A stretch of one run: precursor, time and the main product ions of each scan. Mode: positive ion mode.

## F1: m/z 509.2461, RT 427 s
strong (>30%): 509.246
medium (5-30%): 207.054 251.078 253.182 269.183 271.191 289.200 297.213 307.229 315.214 359.243 377.268 403.279 429.290 430.287 445.284 447.298
weak (<5%): 202.056 219.956 233.069 236.130 247.215 287.197 287.221 407.187 427.287 448.298 498.500

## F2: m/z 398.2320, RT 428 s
strong (>30%): 398.227
medium (5-30%): 149.024 150.031 155.179 211.060 233.117 240.098 268.103 269.102 270.075 282.192 296.131 296.307 301.148 311.177 311.198 329.165 329.207 354.163 354.994 359.268 395.382 396.379
weak (<5%): 321.400 343.256

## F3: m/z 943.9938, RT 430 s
strong (>30%): 943.984
medium (5-30%): 121.041 149.098 229.083 239.080 281.213 283.041 386.254 433.944 435.219 523.372 546.041 559.289 560.311 576.075 579.394 603.313 604.327 606.195 611.319 681.366 755.219 801.326 824.282 835.001 940.592 941.185 941.643

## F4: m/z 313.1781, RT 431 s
strong (>30%): 85.101 109.099 198.103 255.143 276.050 293.179 311.156 311.182 311.238 313.178
medium (5-30%): 257.250 294.184 297.183

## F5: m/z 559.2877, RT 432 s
strong (>30%): 559.290
medium (5-30%): 479.394
weak (<5%): 89.058 133.088 193.118 219.205 243.119 245.070 276.020 277.149 283.163 284.269 285.132 285.283 297.680 337.235 345.945 437.315 439.337 479.327 480.341 480.396 497.420 506.300 553.336 557.382 557.416 557.624

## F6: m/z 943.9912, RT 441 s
strong (>30%): 943.997
medium (5-30%): 100.087 260.211 323.230 333.227 351.999 355.211 459.265 463.335 534.603 545.340 714.346 736.264 746.822 750.192 765.553 788.515 822.065 840.185 941.584 942.153
weak (<5%): 339.218 377.217 544.313 587.457 645.370 708.515 736.935

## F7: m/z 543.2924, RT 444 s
strong (>30%): 543.295
medium (5-30%): 113.099 121.096 123.042 127.074 197.112 215.078 253.196 257.134 300.194 330.155 361.246 365.304 366.298 385.190 387.285 423.337 424.348 425.361 497.253 501.204 507.501 509.790 537.954 541.374
weak (<5%): 201.130 283.271 484.382

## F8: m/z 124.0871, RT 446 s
strong (>30%): 124.086
medium (5-30%): 123.091 124.036
weak (<5%): 123.307 124.529

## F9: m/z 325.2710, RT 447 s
strong (>30%): 325.272
weak (<5%): 153.132 177.087 193.167 283.130 303.236 307.179 307.259

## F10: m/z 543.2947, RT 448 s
strong (>30%): 543.290
medium (5-30%): 365.297 423.343
weak (<5%): 81.071 82.075 83.059 83.103 123.039 160.107 177.112 185.132 215.140 245.137 270.111 305.153 320.915 367.307 399.851 424.347 438.133 439.338 466.334 482.261 498.482 508.006 514.127 523.999 541.375

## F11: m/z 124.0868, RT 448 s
strong (>30%): 124.089
weak (<5%): 107.055

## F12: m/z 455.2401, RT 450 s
strong (>30%): 455.242
medium (5-30%): 139.112 142.938 234.136 301.867 313.219 343.149 437.335 439.358
weak (<5%): 323.154 449.295 453.320 453.439 453.486

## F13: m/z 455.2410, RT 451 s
strong (>30%): 455.246
medium (5-30%): 113.133 172.936 201.112 249.185 297.240 299.195 452.386 453.234 453.325
weak (<5%): 171.802 255.186 256.066 319.095 412.738 435.271 437.108 452.323

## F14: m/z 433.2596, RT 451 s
strong (>30%): 353.305
medium (5-30%): 149.020 151.045 187.145 227.234 285.053 298.279 301.103 302.054 335.289 354.309 367.193 376.289 393.138 393.304 404.859 413.341 431.258 433.258
weak (<5%): 300.890 332.087 353.257 354.933 364.994

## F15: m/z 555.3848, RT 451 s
strong (>30%): 555.386
medium (5-30%): 173.102 277.917 287.154 289.182 309.266 313.268 339.294 380.838 417.263 451.324 472.356 485.252 521.386 526.360 528.988 539.385 553.363
weak (<5%): 279.212 282.279 348.293 369.191 509.384

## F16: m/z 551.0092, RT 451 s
strong (>30%): 123.044 207.019 209.015 242.214 248.912 249.110 269.242 295.257 299.942 321.929 471.369 485.210 487.778 509.179 514.405 527.994 528.126 539.001 541.501 548.496 549.394
medium (5-30%): 208.889 315.192 377.276 385.199 433.240 502.857 536.996

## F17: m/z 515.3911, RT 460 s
strong (>30%): 515.389
weak (<5%): 113.136 161.063 165.131 177.108 195.103 198.916 209.126 213.084 243.122 255.117 259.151 285.086 285.159 304.197 316.271 327.254 347.219 360.786 375.182 397.250 404.224 441.325 443.338 469.334 485.350 498.515 512.365

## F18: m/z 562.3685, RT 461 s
strong (>30%): 562.370
medium (5-30%): 89.059 133.088 309.272 313.305 333.194 485.377 551.384 559.399
weak (<5%): 83.083 111.072 111.117 117.093 191.184 199.093 221.132 223.089 239.238 257.068 303.161 345.233 373.272 463.405 552.410 553.633 556.423 559.910 560.384

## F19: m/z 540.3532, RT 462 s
strong (>30%): 540.358
medium (5-30%): 89.059 177.127 211.127 314.306 537.882 538.373
weak (<5%): 97.100 125.135 131.070 133.084 188.103 202.125 221.134 306.164 349.194 358.352 361.007 371.956 407.744 417.252 417.743 441.327 481.013 507.500 526.365 529.857 530.882

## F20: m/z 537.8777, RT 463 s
strong (>30%): 83.088 85.104 89.059 99.113 125.138 127.157 133.094 139.150 151.099 298.675 333.181 391.205 417.232 529.873 535.316 537.883
medium (5-30%): 135.052 218.903 223.071 255.150 289.160 291.190 311.054 311.292 465.739 485.325 489.311 529.361

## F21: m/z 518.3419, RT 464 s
strong (>30%): 518.341
medium (5-30%): 89.059 141.160 177.112 278.721 395.739 499.485 507.848 515.385 515.866 516.365
weak (<5%): 112.130 133.083 133.102 134.090 227.123 311.216 313.314 333.187 344.262 361.172 375.200 386.283 443.295 461.126 485.350 507.335 515.486

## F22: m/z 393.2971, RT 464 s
strong (>30%): 393.296
medium (5-30%): 170.076 263.195 309.913 339.209 345.821 349.191
weak (<5%): 175.992 229.158 327.219 357.230 361.318 375.003

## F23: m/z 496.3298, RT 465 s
strong (>30%): 496.332
medium (5-30%): 95.084 109.063 133.089 144.078 165.125 196.125 210.130 333.201 393.200 397.324 421.858 424.234 478.305 479.243 485.842 486.333 493.821
weak (<5%): 89.057 91.053 141.070 217.102 284.186 315.223 381.269 427.364 441.275 457.310

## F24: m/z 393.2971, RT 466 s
strong (>30%): 393.297
weak (<5%): 278.052 339.182 369.248 387.162 391.288

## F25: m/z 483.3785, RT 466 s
strong (>30%): 481.353 483.380
medium (5-30%): 85.030 89.057 97.097 191.105 207.015 215.975 227.142 293.045 301.974 459.113 463.258 477.137
weak (<5%): 95.088 147.082 226.179 291.173 308.194 339.230 353.220 363.255 406.046 450.197 465.370 466.240 481.296 481.831

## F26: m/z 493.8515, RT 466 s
strong (>30%): 89.060 153.162 177.109 222.140 232.133 243.114 247.041 261.153 262.855 269.180 271.147 297.281 322.216 333.193 352.812 363.247 373.709 377.210 388.283 397.339 413.306 419.303 421.229 436.222 475.069 485.343 491.345 492.334

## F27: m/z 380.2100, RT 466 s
strong (>30%): 189.003 261.072 339.183 357.198 359.185
medium (5-30%): 170.999 171.027 185.008 190.012 195.042 212.030 213.039 214.162 281.222 335.172 337.171 338.200 339.041 341.168 342.220 351.961 355.192 357.123 359.252 359.683 362.321 363.032
weak (<5%): 117.086

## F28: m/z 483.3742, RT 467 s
strong (>30%): 481.353 483.377
medium (5-30%): 101.060 105.072 139.032 310.164 368.873 435.324 435.364 440.337 441.109 447.319 459.294 460.941 480.807

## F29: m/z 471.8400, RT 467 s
strong (>30%): 117.089 133.084 138.094 155.088 171.091 217.104 265.264 269.867 276.152 296.217 313.273 313.318 333.190 359.290 375.340 377.210 433.811 469.079 469.303 469.351
medium (5-30%): 217.140

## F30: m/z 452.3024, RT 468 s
strong (>30%): 452.306
medium (5-30%): 118.104 133.099 217.104 392.207 395.226
weak (<5%): 133.081 161.117 185.005 297.166 313.312 314.315 315.758 329.182 375.344 393.209 393.292 419.237 427.327 435.327 437.237 441.312 450.292 450.331

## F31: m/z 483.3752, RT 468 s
strong (>30%): 481.365 483.379
medium (5-30%): 125.097 151.146 161.133 171.103 189.096 227.143 230.029 240.919 301.067 327.249 367.192 383.331 391.125 407.333 445.374 445.908 464.402 466.247 480.892 481.270
weak (<5%): 373.228

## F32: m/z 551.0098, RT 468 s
strong (>30%): 290.885 297.276 527.995 528.989 536.995 549.376
medium (5-30%): 117.964 206.895 215.126 225.039 227.236 255.230 277.182 306.856 309.280 309.869 351.959 363.160 384.232 395.314 411.945 431.292 458.054 511.271 528.200 537.500 537.999 547.862

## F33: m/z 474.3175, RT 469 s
strong (>30%): 397.326
medium (5-30%): 143.107 163.816 223.148 239.232 251.049 315.287 319.229 365.119 375.340 394.771 455.374 457.159
weak (<5%): 313.271 313.304 391.340

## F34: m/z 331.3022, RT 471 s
strong (>30%): 331.303
medium (5-30%): 97.112 161.101 162.132 162.913 167.176 179.095 187.147 245.837 295.181 306.911 313.282 313.321

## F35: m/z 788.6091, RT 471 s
strong (>30%): 184.076 788.611
medium (5-30%): 89.082 97.104 111.078 135.005 207.099 232.158 301.174 385.230 411.337 428.353 442.377 476.288 516.902 683.374 687.419 701.676 714.388 726.703 727.540 740.989 764.283 764.941 769.491 770.556 778.803 786.585

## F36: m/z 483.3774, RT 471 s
strong (>30%): 481.368 483.381
medium (5-30%): 312.262 330.948 351.168 369.276 453.279 481.265 481.314
weak (<5%): 170.961 251.113 481.588

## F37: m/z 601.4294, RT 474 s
strong (>30%): 601.429
medium (5-30%): 481.382
weak (<5%): 180.915 224.125 251.159 254.969 283.112 311.287 317.151 381.289 398.226 403.242 410.934 423.331 482.383 483.347 483.402 484.414 520.804 522.379 543.300 556.922 583.313 596.597 598.389 599.352 599.410 599.550

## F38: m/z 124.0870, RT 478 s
strong (>30%): 124.089
medium (5-30%): 123.089

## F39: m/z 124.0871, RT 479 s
strong (>30%): 124.089
medium (5-30%): 107.060
weak (<5%): 108.967

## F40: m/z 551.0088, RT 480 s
strong (>30%): 133.971 183.174 267.120 453.949 471.982 480.997 527.507 527.987 528.137 528.986 536.996 537.515 549.435
medium (5-30%): 115.969 154.975 166.947 273.230 319.226 477.886 491.395 509.980 517.481 525.279 526.505 530.704 538.009 539.008 548.419

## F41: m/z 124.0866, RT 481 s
strong (>30%): 124.088
medium (5-30%): 107.061

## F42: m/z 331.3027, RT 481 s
strong (>30%): 85.016 331.304
medium (5-30%): 79.020 149.064 254.239 263.108 313.287 313.314 329.229

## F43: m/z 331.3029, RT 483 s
strong (>30%): 313.298 331.301
medium (5-30%): 111.117 141.108 149.057 162.907 181.199 182.934 231.867 272.952 293.858
weak (<5%): 117.070 314.283

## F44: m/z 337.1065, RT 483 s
strong (>30%): 185.935 218.871 337.103
medium (5-30%): 283.237 317.272 335.255 335.281
weak (<5%): 255.863

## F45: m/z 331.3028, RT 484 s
strong (>30%): 311.868 314.313 326.904 331.301
medium (5-30%): 133.090 153.096 258.864 308.827 308.874 312.285 313.310 329.195

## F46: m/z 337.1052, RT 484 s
strong (>30%): 337.107
medium (5-30%): 218.122 243.205 296.331 319.285 323.123 331.887
weak (<5%): 333.952

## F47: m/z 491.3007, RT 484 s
strong (>30%): 411.342
medium (5-30%): 189.015 209.086 216.997 393.350 395.020 412.355 413.317 413.356 424.316 427.801 446.716 452.784 489.301 489.351
weak (<5%): 414.150

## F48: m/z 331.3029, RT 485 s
strong (>30%): 147.084 331.305
medium (5-30%): 77.006 85.103 139.078 197.228 271.233 288.856 308.896 314.172 329.196 329.300

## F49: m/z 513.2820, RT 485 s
strong (>30%): 513.282
medium (5-30%): 142.938 162.912 179.146 187.072 187.099 265.051 311.336 370.952 393.334 394.341 425.376 433.176 457.336 468.832 495.404 511.399
weak (<5%): 339.219 372.120 403.231 489.880 494.213 495.372 507.524

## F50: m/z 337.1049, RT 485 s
strong (>30%): 337.107
medium (5-30%): 135.001 200.922 215.225 264.831 300.806 300.873 317.174 335.182
weak (<5%): 319.283

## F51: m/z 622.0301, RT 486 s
strong (>30%): 622.033
medium (5-30%): 98.116 115.081 117.093 133.082 233.099 241.153 289.941 290.931 310.008 313.225 347.216 393.968 411.986 476.007 478.002 483.228 516.019 527.288 538.011 542.446 543.425 561.369 595.325 597.245 603.029 604.025 620.409

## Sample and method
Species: Homo sapiens
Instrument: maXis
Material: facial skin swab
Method: C18 reverse phase, ESI positive, maXis
Clinical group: healthy
Extract: ethanol-water 1:1
Dataset: Shiseido skin samples
Repository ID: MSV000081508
